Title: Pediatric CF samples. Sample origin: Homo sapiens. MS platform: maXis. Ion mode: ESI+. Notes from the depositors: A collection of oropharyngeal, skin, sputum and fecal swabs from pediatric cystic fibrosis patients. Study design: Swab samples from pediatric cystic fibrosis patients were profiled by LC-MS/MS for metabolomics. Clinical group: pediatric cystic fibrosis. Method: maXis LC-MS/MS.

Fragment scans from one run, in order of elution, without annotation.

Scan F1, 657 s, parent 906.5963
{"masses": [906.597, 905.061, 904.691, 904.552, 904.126, 903.625, 903.120, 902.626, 838.535, 560.428, 559.420, 558.424, 557.411, 453.232, 233.097, 222.142, 210.117, 133.089], "heights": [999, 236, 42, 230, 78, 173, 234, 136, 19, 25, 53, 32, 37, 18, 25, 19, 21, 38]}

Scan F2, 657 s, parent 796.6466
{"masses": [796.639, 794.990, 794.615, 794.489, 513.398, 365.133, 311.288, 296.264, 291.210, 228.203, 227.199, 221.133, 188.101, 165.090, 133.088, 103.076, 99.043, 89.062], "heights": [298, 450, 43, 458, 34, 95, 48, 32, 32, 175, 999, 52, 31, 34, 43, 32, 37, 39]}

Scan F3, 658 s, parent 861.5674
{"masses": [861.567, 859.560, 858.681, 858.621, 857.610, 559.421, 558.422, 557.425, 545.420, 514.389, 513.390, 409.199, 293.136, 249.115, 233.104, 149.095, 144.077, 133.087], "heights": [999, 17, 14, 16, 44, 17, 56, 21, 15, 38, 21, 19, 15, 16, 15, 16, 14, 15]}

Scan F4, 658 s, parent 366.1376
{"masses": [366.134, 364.374, 261.113, 158.099, 105.031], "heights": [999, 512, 933, 950, 578]}

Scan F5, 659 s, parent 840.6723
{"masses": [840.673, 839.013, 838.631, 838.509, 837.702, 837.619, 837.029, 836.613, 836.548, 557.412, 403.345, 359.278, 250.111, 228.203, 227.198, 188.106, 183.210], "heights": [414, 390, 43, 521, 36, 51, 32, 32, 36, 51, 31, 35, 31, 86, 999, 63, 45]}

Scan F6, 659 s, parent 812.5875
{"masses": [812.599, 810.613, 809.610, 795.563, 558.424, 557.418, 514.394, 513.392, 365.180, 277.129, 249.110, 233.102, 221.138, 189.079, 177.112, 149.095, 145.050, 133.085], "heights": [361, 151, 165, 180, 462, 999, 261, 903, 648, 393, 276, 576, 124, 150, 151, 202, 216, 210]}

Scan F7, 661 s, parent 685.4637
{"masses": [685.465, 683.563, 683.490, 682.567, 681.670, 681.561, 557.423, 403.245, 401.230, 399.207, 293.139, 247.099, 233.099, 175.095, 167.106, 152.072, 151.113, 149.098], "heights": [999, 57, 44, 113, 9, 60, 10, 16, 51, 13, 18, 9, 20, 10, 10, 9, 12, 9]}

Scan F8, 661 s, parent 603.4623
{"masses": [601.441, 412.360, 365.138, 323.255, 321.242, 321.195, 320.191, 319.187, 318.172, 317.171, 306.278, 297.275, 297.241, 283.260, 281.244, 227.199, 109.103, 95.086], "heights": [231, 68, 68, 101, 94, 65, 137, 999, 64, 410, 66, 58, 41, 68, 32, 205, 39, 40]}

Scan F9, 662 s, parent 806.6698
{"masses": [804.641, 804.550, 803.640, 803.579, 513.389, 509.399, 439.333, 324.258, 323.257, 310.280, 309.277, 308.269, 307.261, 283.262, 239.151, 227.235, 177.112, 133.087], "heights": [75, 72, 64, 85, 77, 63, 54, 142, 551, 88, 170, 223, 999, 405, 51, 57, 119, 141]}

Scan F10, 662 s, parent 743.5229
{"masses": [741.574, 741.529, 740.567, 737.497, 724.568, 562.513, 557.416, 544.502, 513.391, 505.331, 447.290, 309.278, 262.250, 233.173, 186.123, 175.132, 157.121, 117.090], "heights": [212, 126, 105, 166, 192, 144, 119, 128, 180, 133, 135, 999, 144, 150, 104, 154, 131, 107]}

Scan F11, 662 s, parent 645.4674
{"masses": [645.468, 643.446, 642.441, 535.321, 525.342, 389.227, 386.234, 363.259, 361.243, 361.201, 335.188, 333.167, 331.154, 309.275, 283.269, 221.110, 195.118, 115.074], "heights": [999, 261, 189, 40, 35, 66, 41, 55, 39, 37, 39, 204, 51, 37, 48, 35, 49, 40]}

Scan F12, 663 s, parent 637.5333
{"masses": [637.535, 635.615, 635.518, 634.534, 634.462, 514.404, 325.197, 311.271, 293.171, 285.270, 284.267, 283.262, 249.108, 227.199, 211.095, 183.100, 167.106, 149.095], "heights": [999, 26, 531, 34, 34, 30, 26, 30, 51, 36, 48, 24, 38, 24, 26, 65, 27, 63]}

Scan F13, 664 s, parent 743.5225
{"masses": [741.572, 737.509, 724.574, 679.459, 621.415, 563.374, 562.516, 557.412, 513.395, 505.332, 447.291, 389.254, 309.277, 233.172, 175.132, 157.123, 117.093, 115.073], "heights": [287, 157, 156, 186, 181, 232, 164, 146, 345, 175, 274, 146, 999, 252, 440, 351, 260, 156]}

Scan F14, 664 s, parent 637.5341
{"masses": [637.530, 635.520, 634.504, 385.235, 337.094, 325.206, 312.293, 293.133, 261.211, 249.108, 211.091, 195.101, 183.102, 177.115, 175.116, 167.106, 149.099, 99.043], "heights": [999, 902, 121, 81, 43, 40, 40, 50, 42, 78, 35, 54, 37, 32, 39, 76, 55, 55]}

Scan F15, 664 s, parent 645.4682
{"masses": [645.466, 643.505, 643.455, 642.499, 642.445, 386.241, 363.261, 361.195, 334.165, 333.162, 331.155, 311.289, 284.265, 283.262, 279.230, 233.079, 225.105, 205.117], "heights": [999, 136, 321, 57, 95, 89, 112, 102, 101, 163, 54, 56, 73, 170, 61, 60, 54, 59]}

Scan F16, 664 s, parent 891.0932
{"masses": [891.089, 889.548, 888.623, 887.709, 887.636, 887.602, 753.551, 645.463, 558.431, 557.420, 514.396, 513.395, 425.313, 365.144, 333.190, 323.253, 177.108, 115.074], "heights": [999, 343, 94, 89, 186, 143, 65, 62, 135, 104, 157, 218, 66, 95, 93, 86, 72, 368]}

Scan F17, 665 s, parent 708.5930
{"masses": [706.932, 706.563, 706.435, 367.136, 366.137, 365.135, 312.298, 311.291, 228.204, 227.198], "heights": [146, 31, 151, 30, 150, 612, 62, 45, 119, 999]}

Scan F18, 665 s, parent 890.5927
{"masses": [890.586, 888.628, 887.654, 887.620, 886.687, 882.577, 558.426, 557.410, 548.438, 547.430, 514.403, 513.389, 338.097, 337.103, 223.123, 133.085, 117.089, 115.076], "heights": [999, 148, 247, 186, 183, 124, 148, 230, 125, 166, 105, 502, 106, 165, 122, 294, 140, 380]}

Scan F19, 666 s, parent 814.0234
{"masses": [814.029, 812.045, 811.619, 811.555, 810.630, 810.577, 810.537, 804.040, 803.047, 634.573, 558.421, 557.416, 514.402, 513.387, 249.110, 221.140, 201.112, 133.087], "heights": [451, 371, 999, 340, 163, 134, 140, 105, 116, 118, 351, 286, 161, 524, 161, 243, 109, 243]}

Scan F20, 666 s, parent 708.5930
{"masses": [708.583, 706.936, 706.432, 705.510, 366.140, 365.132, 312.299, 311.297, 228.203, 227.199, 177.109], "heights": [269, 87, 94, 31, 125, 423, 43, 33, 107, 999, 33]}

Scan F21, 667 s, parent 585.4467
{"masses": [585.444, 583.500, 583.446, 339.282, 329.212, 323.262, 305.170, 303.155, 302.178, 301.175, 300.170, 299.162, 275.122, 209.113, 175.147, 171.115, 135.114, 116.083], "heights": [477, 124, 82, 75, 90, 92, 162, 90, 447, 999, 89, 282, 131, 88, 105, 100, 91, 77]}

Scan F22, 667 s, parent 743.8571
{"masses": [741.565, 737.505, 679.456, 621.415, 563.378, 562.511, 505.335, 467.305, 447.293, 309.277, 291.216, 273.184, 233.175, 215.144, 175.132, 157.124, 117.091, 115.074], "heights": [462, 174, 204, 268, 200, 168, 214, 114, 278, 999, 144, 143, 388, 127, 352, 182, 407, 141]}

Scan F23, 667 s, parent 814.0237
{"masses": [814.023, 812.067, 811.634, 811.546, 810.689, 810.615, 795.568, 652.580, 558.422, 557.423, 514.397, 513.392, 365.177, 337.105, 327.202, 293.137, 221.136, 177.113], "heights": [629, 184, 999, 451, 276, 232, 212, 169, 260, 729, 224, 812, 164, 200, 235, 261, 231, 224]}

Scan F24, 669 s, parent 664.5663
{"masses": [662.525, 662.448, 662.407, 661.540, 661.510, 661.464, 365.133, 311.294, 309.275, 271.217, 255.231, 228.201, 227.199, 191.175, 149.096, 124.079], "heights": [43, 39, 47, 62, 81, 35, 60, 142, 79, 33, 46, 123, 999, 30, 36, 31]}

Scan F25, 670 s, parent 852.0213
{"masses": [849.680, 849.552, 849.048, 447.115, 446.117, 445.123, 430.085, 429.089, 373.100, 372.129, 372.098, 371.100, 356.066, 355.067, 309.275, 299.058, 223.065, 115.076], "heights": [163, 237, 242, 221, 174, 377, 149, 201, 324, 205, 376, 999, 307, 511, 188, 307, 213, 286]}

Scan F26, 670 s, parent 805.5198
{"masses": [805.520, 803.609, 803.560, 803.043, 802.598, 802.539, 801.597, 557.414, 514.393, 513.393, 323.257, 309.273, 294.137, 293.136, 249.106, 223.122, 116.079, 115.075], "heights": [999, 184, 353, 710, 289, 386, 261, 538, 212, 666, 188, 236, 135, 219, 215, 139, 175, 812]}

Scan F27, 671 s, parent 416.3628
{"masses": [416.361, 191.105, 187.107, 177.094, 164.078, 152.080, 151.075, 150.068, 123.081], "heights": [94, 95, 42, 39, 31, 129, 999, 202, 42]}

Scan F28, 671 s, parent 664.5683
{"masses": [664.561, 311.289, 271.218, 228.203, 227.200, 133.086], "heights": [203, 92, 30, 207, 999, 36]}

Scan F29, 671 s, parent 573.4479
{"masses": [573.443, 571.427, 536.295, 413.362, 412.367, 411.361, 337.103, 289.173, 272.258, 263.150, 262.148, 261.145, 261.109, 227.203, 191.177, 165.128, 127.142, 81.056], "heights": [555, 64, 41, 42, 329, 999, 135, 115, 47, 55, 71, 956, 90, 43, 42, 40, 38, 44]}

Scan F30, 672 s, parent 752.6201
{"masses": [752.613, 750.970, 750.468, 749.576, 311.291, 271.224, 228.203, 227.200], "heights": [237, 66, 79, 48, 45, 34, 123, 999]}

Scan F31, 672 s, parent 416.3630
{"masses": [366.417, 191.965, 191.106, 189.096, 177.106, 177.091, 152.082, 151.076, 150.068, 137.059, 123.080, 120.088, 111.047], "heights": [41, 39, 170, 36, 32, 31, 149, 999, 91, 42, 100, 32, 35]}

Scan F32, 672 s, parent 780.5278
{"masses": [780.527, 778.613, 778.560, 777.664, 776.605, 558.417, 557.416, 514.396, 513.395, 293.138, 286.683, 249.111, 245.134, 233.170, 157.121, 149.093, 133.087, 115.076], "heights": [999, 182, 131, 123, 134, 349, 784, 295, 856, 334, 197, 269, 231, 154, 121, 124, 180, 881]}

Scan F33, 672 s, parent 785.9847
{"masses": [785.986, 784.428, 784.006, 783.595, 783.505, 782.999, 782.625, 558.416, 557.418, 514.391, 513.394, 415.271, 309.276, 293.135, 289.165, 249.115, 149.096, 115.077], "heights": [999, 68, 195, 103, 488, 446, 61, 113, 130, 81, 253, 67, 96, 60, 80, 66, 90, 185]}

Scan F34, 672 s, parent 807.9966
{"masses": [808.001, 806.017, 805.522, 805.013, 804.655, 804.599, 513.396, 494.384, 493.388, 337.102, 325.279, 309.277, 283.261, 271.258, 267.152, 249.108, 223.127, 115.077], "heights": [999, 318, 842, 576, 249, 358, 407, 368, 835, 222, 199, 789, 459, 225, 360, 159, 240, 366]}

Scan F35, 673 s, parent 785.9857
{"masses": [785.985, 784.012, 783.619, 783.513, 783.004, 782.634, 782.580, 558.423, 557.411, 514.395, 513.393, 445.231, 309.278, 289.164, 249.109, 177.115, 116.078, 115.074], "heights": [999, 290, 189, 612, 238, 97, 102, 117, 200, 192, 414, 84, 167, 155, 91, 79, 108, 296]}

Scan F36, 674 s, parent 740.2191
{"masses": [738.595, 737.497, 679.457, 621.420, 563.375, 513.396, 505.333, 447.289, 389.251, 291.215, 273.187, 233.174, 215.147, 186.124, 175.133, 157.119, 117.092, 115.076], "heights": [243, 346, 239, 294, 336, 235, 341, 376, 356, 352, 247, 856, 386, 208, 999, 360, 530, 393]}

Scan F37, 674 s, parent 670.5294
{"masses": [670.531, 668.546, 667.555, 667.487, 604.438, 401.223, 389.216, 387.256, 385.237, 377.326, 365.139, 331.223, 324.259, 323.257, 323.185, 307.262, 279.229, 195.127], "heights": [999, 89, 85, 99, 71, 62, 64, 81, 60, 76, 89, 94, 174, 705, 59, 320, 72, 76]}

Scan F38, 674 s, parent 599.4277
{"masses": [599.425, 597.501, 445.362, 345.241, 343.212, 319.221, 319.187, 317.205, 317.168, 316.161, 315.155, 309.270, 283.267, 151.108, 125.144, 99.036, 81.069], "heights": [448, 37, 36, 30, 51, 152, 130, 90, 82, 134, 999, 32, 38, 56, 34, 37, 31]}

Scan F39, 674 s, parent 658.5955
{"masses": [656.527, 655.497, 602.525, 403.235, 377.236, 375.220, 347.215, 346.206, 345.197, 339.286, 323.256, 312.298, 311.294, 310.282, 309.277, 243.093, 177.113, 137.134], "heights": [46, 69, 42, 59, 54, 76, 52, 37, 59, 72, 62, 49, 140, 174, 999, 42, 67, 39]}

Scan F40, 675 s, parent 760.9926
{"masses": [760.993, 759.016, 758.580, 758.519, 757.581, 557.419, 514.397, 513.391, 323.259, 309.276, 307.264, 293.137, 283.263, 249.109, 223.119, 163.111, 116.078, 115.076], "heights": [774, 244, 722, 424, 902, 458, 261, 981, 263, 266, 477, 474, 270, 290, 201, 198, 244, 999]}

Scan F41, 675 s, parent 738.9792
{"masses": [738.980, 737.005, 736.502, 679.459, 563.380, 557.421, 513.394, 505.336, 447.291, 389.248, 293.137, 291.216, 233.173, 186.125, 175.132, 157.121, 117.091, 115.076], "heights": [621, 387, 290, 323, 468, 402, 589, 347, 357, 261, 513, 305, 834, 304, 765, 523, 607, 999]}

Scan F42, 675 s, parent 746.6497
{"masses": [746.646, 744.842, 737.497, 583.397, 554.365, 525.348, 467.304, 447.294, 438.788, 438.282, 389.248, 380.250, 313.198, 311.292, 310.282, 309.277, 177.111, 133.087], "heights": [61, 232, 70, 59, 65, 58, 127, 99, 78, 61, 69, 90, 59, 77, 222, 999, 57, 64]}

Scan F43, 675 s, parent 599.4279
{"masses": [599.433, 597.514, 597.437, 365.136, 343.223, 319.224, 319.185, 318.178, 317.208, 317.169, 316.159, 315.156, 301.216, 297.281, 283.265, 279.232, 251.198, 251.168], "heights": [287, 57, 68, 60, 71, 64, 120, 44, 128, 172, 205, 999, 59, 72, 45, 49, 39, 45]}

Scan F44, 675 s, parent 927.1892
{"masses": [927.179, 924.583, 924.088, 923.005, 795.531, 505.338, 447.295, 425.307, 407.303, 302.206, 291.213, 273.191, 233.175, 215.143, 175.132, 157.123, 117.090, 99.079], "heights": [331, 421, 430, 272, 365, 383, 280, 275, 408, 278, 457, 327, 498, 341, 999, 514, 536, 413]}

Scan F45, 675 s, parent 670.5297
{"masses": [670.529, 667.544, 667.496, 599.464, 401.235, 385.248, 385.200, 325.199, 324.268, 323.257, 311.292, 309.278, 307.261, 279.232, 227.195, 201.166, 145.095, 109.108], "heights": [999, 119, 46, 65, 50, 44, 187, 43, 58, 554, 81, 117, 236, 63, 43, 45, 47, 51]}

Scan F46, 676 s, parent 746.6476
{"masses": [746.651, 744.840, 744.542, 737.500, 679.460, 505.334, 496.336, 467.309, 447.288, 438.788, 438.286, 409.262, 331.207, 311.295, 310.280, 309.277, 175.132, 117.090], "heights": [85, 424, 89, 79, 103, 68, 117, 141, 63, 61, 120, 108, 71, 122, 272, 999, 77, 117]}

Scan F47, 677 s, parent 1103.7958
{"masses": [1103.794, 1101.828, 1101.332, 1100.827, 1093.311, 715.540, 360.253, 328.751, 309.223, 293.199, 291.217, 264.178, 244.167, 233.174, 215.170, 175.134, 117.092, 99.081], "heights": [999, 144, 147, 217, 107, 118, 159, 125, 111, 119, 229, 182, 235, 254, 130, 212, 151, 147]}

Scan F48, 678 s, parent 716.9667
{"masses": [716.967, 714.555, 714.479, 713.554, 557.416, 513.392, 421.350, 414.298, 324.261, 323.259, 309.275, 307.261, 293.141, 283.262, 249.110, 247.154, 239.146, 115.076], "heights": [306, 639, 129, 861, 142, 326, 129, 236, 111, 476, 143, 295, 245, 999, 226, 129, 123, 517]}

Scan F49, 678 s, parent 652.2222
{"masses": [649.535, 619.524, 602.520, 601.511, 339.287, 339.108, 338.278, 338.106, 337.272, 337.103, 227.201], "heights": [53, 34, 46, 70, 119, 35, 42, 212, 189, 999, 49]}

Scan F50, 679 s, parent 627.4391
{"masses": [625.498, 625.418, 563.381, 505.333, 447.292, 411.358, 389.244, 339.287, 324.261, 323.256, 313.283, 309.277, 307.261, 283.266, 233.170, 175.131, 117.091], "heights": [999, 52, 35, 50, 72, 44, 63, 31, 31, 185, 33, 40, 123, 30, 39, 49, 38]}

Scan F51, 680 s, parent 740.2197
{"masses": [738.572, 737.502, 679.464, 621.414, 563.372, 505.334, 447.291, 438.286, 389.250, 291.215, 273.187, 244.164, 233.173, 215.151, 175.133, 157.121, 117.091, 115.076], "heights": [226, 358, 372, 386, 315, 339, 444, 238, 327, 398, 188, 381, 999, 214, 513, 422, 827, 300]}

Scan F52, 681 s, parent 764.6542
{"masses": [764.654, 762.539, 761.540, 477.275, 455.316, 445.298, 325.282, 323.264, 310.280, 309.276, 307.260, 284.264, 283.260, 283.174, 227.199, 223.122, 209.114, 133.090], "heights": [117, 124, 203, 118, 142, 165, 132, 172, 221, 674, 170, 176, 999, 123, 539, 119, 121, 164]}

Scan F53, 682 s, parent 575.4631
{"masses": [575.460, 573.445, 365.134, 337.108, 320.226, 319.221, 317.213, 311.292, 291.195, 289.174, 281.232, 263.158, 261.146, 261.116, 228.202, 227.200, 163.150, 151.112], "heights": [999, 267, 127, 183, 51, 535, 55, 72, 95, 61, 46, 85, 221, 52, 145, 789, 48, 55]}

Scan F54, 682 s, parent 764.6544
{"masses": [764.653, 762.558, 761.534, 760.552, 557.419, 513.384, 479.349, 327.292, 325.265, 310.282, 309.276, 284.266, 283.262, 241.217, 227.202, 221.136, 177.110, 133.085], "heights": [125, 101, 121, 76, 79, 99, 84, 123, 81, 179, 521, 201, 999, 99, 90, 85, 134, 94]}

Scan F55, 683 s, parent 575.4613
{"masses": [575.467, 573.446, 573.402, 365.140, 337.106, 320.227, 319.220, 311.289, 289.174, 275.160, 261.145, 261.113, 259.091, 228.202, 227.201], "heights": [461, 101, 38, 51, 92, 31, 274, 42, 54, 52, 123, 60, 33, 163, 999]}

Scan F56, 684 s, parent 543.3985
{"masses": [543.403, 340.282, 337.096, 336.179, 269.068, 260.129, 259.128, 249.107, 247.092, 240.223, 235.133, 233.113, 231.096, 201.173, 197.131, 148.121, 135.115, 109.027], "heights": [628, 73, 85, 80, 101, 147, 999, 148, 73, 79, 141, 80, 71, 107, 84, 68, 95, 74]}

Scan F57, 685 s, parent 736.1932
{"masses": [734.554, 733.592, 733.552, 563.375, 505.328, 447.292, 438.291, 349.256, 291.215, 283.266, 273.181, 244.164, 233.173, 215.165, 175.132, 117.090, 115.078, 99.083], "heights": [168, 297, 286, 278, 227, 281, 177, 210, 232, 190, 198, 193, 813, 168, 999, 563, 175, 251]}

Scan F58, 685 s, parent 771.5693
{"masses": [771.565, 769.615, 769.551, 768.603, 768.545, 767.589, 643.474, 558.421, 557.413, 490.337, 487.301, 485.287, 349.207, 337.101, 227.186, 177.109, 167.109, 141.170], "heights": [834, 999, 470, 153, 140, 271, 119, 91, 159, 89, 201, 250, 86, 154, 96, 121, 105, 90]}

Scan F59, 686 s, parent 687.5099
{"masses": [687.507, 685.498, 403.235, 402.232, 401.229], "heights": [171, 708, 76, 227, 999]}

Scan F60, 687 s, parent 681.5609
{"masses": [681.563, 679.550, 678.532, 401.228, 367.142, 366.140, 365.135, 361.237, 338.107, 337.104, 284.267, 283.266, 279.159, 267.160, 227.201, 223.132, 209.112], "heights": [999, 154, 52, 282, 44, 206, 977, 104, 70, 435, 44, 37, 61, 66, 34, 65, 40]}

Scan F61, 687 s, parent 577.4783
{"masses": [577.478, 575.464, 575.414, 365.131, 337.105, 321.242, 319.222, 261.109, 229.209, 228.202, 227.200], "heights": [546, 427, 48, 42, 38, 76, 256, 39, 37, 191, 999]}

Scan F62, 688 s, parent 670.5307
{"masses": [670.534, 668.582, 668.541, 668.495, 667.549, 667.515, 600.467, 599.461, 389.225, 387.247, 365.134, 343.271, 343.220, 326.211, 325.206, 323.260, 311.295, 307.264], "heights": [999, 55, 69, 107, 133, 124, 102, 185, 55, 53, 62, 69, 106, 60, 69, 108, 104, 79]}

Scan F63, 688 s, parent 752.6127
{"masses": [752.606, 750.592, 750.551, 750.465, 749.551, 625.469, 471.262, 469.299, 438.287, 311.289, 310.276, 269.247, 262.251, 228.203, 227.199, 181.160, 141.093, 117.091], "heights": [999, 163, 99, 366, 203, 104, 96, 79, 75, 149, 149, 85, 83, 84, 740, 74, 118, 86]}

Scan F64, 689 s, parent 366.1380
{"masses": [346.116, 280.134, 255.201, 243.127, 243.092, 229.151, 125.060, 105.034], "heights": [491, 336, 369, 315, 999, 390, 363, 416]}

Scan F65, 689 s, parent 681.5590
{"masses": [681.561, 679.548, 401.228, 367.137, 366.141, 365.135, 361.237, 343.229, 338.109, 337.103, 297.170, 284.267, 283.258, 279.158, 267.156, 223.132, 209.118, 153.091], "heights": [786, 154, 216, 37, 254, 999, 128, 55, 72, 399, 76, 48, 39, 66, 32, 37, 46, 74]}

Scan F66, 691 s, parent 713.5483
{"masses": [713.548, 711.571, 711.521, 710.591, 709.570, 645.470, 644.454, 576.467, 551.380, 457.350, 429.257, 427.273, 399.210, 228.203, 227.198, 191.177, 166.095, 95.086], "heights": [999, 426, 318, 365, 193, 90, 98, 85, 80, 85, 218, 94, 103, 98, 114, 80, 82, 100]}

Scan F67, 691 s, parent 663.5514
{"masses": [663.551, 661.484, 660.525, 365.133, 311.296, 310.274, 309.276, 284.264, 283.261, 269.249, 239.127, 228.205, 227.199, 177.108, 89.059], "heights": [999, 166, 49, 26, 157, 24, 58, 29, 23, 26, 30, 82, 677, 36, 21]}

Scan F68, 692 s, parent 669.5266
{"masses": [669.525, 667.534, 667.481, 666.581, 604.439, 599.456, 423.362, 389.229, 387.258, 383.212, 365.138, 323.255, 312.302, 311.293, 259.205, 229.201, 228.205, 227.199], "heights": [999, 88, 86, 88, 28, 36, 25, 27, 54, 39, 69, 25, 33, 158, 28, 27, 34, 62]}

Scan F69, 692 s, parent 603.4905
{"masses": [601.474, 391.283, 365.136, 325.206, 324.263, 323.253, 321.239, 321.199, 320.191, 319.187, 317.173, 297.241, 289.182, 283.261, 261.145, 227.203, 217.189, 151.114], "heights": [232, 36, 200, 42, 42, 177, 297, 64, 348, 999, 54, 35, 32, 36, 33, 43, 34, 39]}

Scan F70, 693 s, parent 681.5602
{"masses": [681.563, 679.549, 401.228, 379.245, 367.145, 366.138, 365.135, 361.234, 338.106, 337.103, 297.169, 284.265, 283.263, 227.200, 153.091], "heights": [899, 72, 117, 35, 36, 310, 999, 41, 111, 434, 36, 49, 75, 54, 49]}

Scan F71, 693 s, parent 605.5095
{"masses": [605.511, 603.465, 602.448, 365.134, 347.218, 325.203, 324.254, 323.257, 323.191, 322.240, 321.238, 320.190, 319.185, 305.166, 261.112, 255.233, 213.156, 197.162], "heights": [999, 295, 60, 96, 30, 52, 74, 186, 36, 45, 137, 75, 750, 42, 27, 26, 27, 28]}

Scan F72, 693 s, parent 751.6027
{"masses": [751.603, 749.596, 749.529, 748.577, 685.526, 469.297, 411.359, 351.225, 312.285, 311.285, 310.279, 309.281, 269.250, 227.197, 152.117, 149.097, 133.089, 99.046], "heights": [999, 161, 91, 262, 86, 103, 79, 98, 84, 91, 219, 107, 104, 329, 109, 106, 82, 95]}

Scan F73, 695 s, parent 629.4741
{"masses": [629.466, 627.494, 626.507, 625.502, 346.237, 345.237, 327.224, 318.175, 317.172, 315.160, 309.278, 284.264, 283.262], "heights": [100, 206, 182, 50, 68, 234, 67, 56, 505, 52, 36, 61, 999]}

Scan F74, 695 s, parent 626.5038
{"masses": [626.501, 624.466, 346.246, 345.236, 328.224, 327.229, 323.264, 317.170, 315.156, 227.199, 196.102, 195.101, 167.105, 163.114, 153.093, 151.111, 139.074, 111.078], "heights": [999, 79, 154, 782, 69, 174, 71, 582, 156, 78, 103, 170, 84, 72, 81, 120, 97, 68]}
